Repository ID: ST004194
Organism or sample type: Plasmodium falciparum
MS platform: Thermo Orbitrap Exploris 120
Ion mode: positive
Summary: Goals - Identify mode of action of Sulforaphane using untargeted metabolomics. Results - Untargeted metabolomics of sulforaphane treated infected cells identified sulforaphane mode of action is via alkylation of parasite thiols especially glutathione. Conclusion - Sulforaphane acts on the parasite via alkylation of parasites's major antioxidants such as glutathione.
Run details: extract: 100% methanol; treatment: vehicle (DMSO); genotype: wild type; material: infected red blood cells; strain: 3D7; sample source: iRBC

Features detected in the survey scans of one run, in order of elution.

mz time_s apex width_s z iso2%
648.500 1077 6.0e5 9 - -
113.071 1077 5.7e5 12 - -
247.181 1077 5.2e5 12 - -
340.277 1077 5.1e5 17 - -
632.491 1077 4.7e5 7 - -
100.076 1077 4.3e5 74 - -
758.570 1077 4.2e5 10 - -
316.260 1077 3.9e5 15 - -
435.324 1077 3.8e5 7 - -
698.039 1077 3.3e5 6 - -
461.374 1077 3.0e5 9 - -
632.401 1078 1.3e6 7 - -
679.429 1078 9.3e5 7 - -
340.249 1078 8.0e5 11 - -
216.232 1078 7.0e5 26 - -
348.257 1078 6.7e5 16 - -
680.329 1078 6.4e5 6 - -
526.874 1078 5.8e5 25 - -
227.159 1078 5.2e5 9 - -
335.279 1078 4.6e5 14 - -
214.126 1078 4.1e5 11 - -
225.196 1078 3.7e5 12 - -
457.355 1078 3.7e5 9 - -
628.307 1079 1.1e6 9 - -
180.102 1079 3.5e5 20 - -
640.587 1079 2.9e5 5 - -
446.323 1080 1.4e6 27 1 -
627.798 1080 1.0e6 10 - -
636.602 1080 9.7e5 9 - -
475.873 1080 8.3e5 14 - -
660.416 1080 7.2e5 7 - -
672.334 1080 4.6e5 8 - -
132.102 1080 4.3e5 76 - -
537.166 1080 4.2e5 20 - -
680.629 1080 4.1e5 9 - -
787.605 1080 3.5e5 10 - -
248.165 1080 1.6e6 9 - -
454.367 1080 1.4e6 6 - -
628.488 1080 1.4e6 5 - -
689.434 1080 1.0e6 6 - -
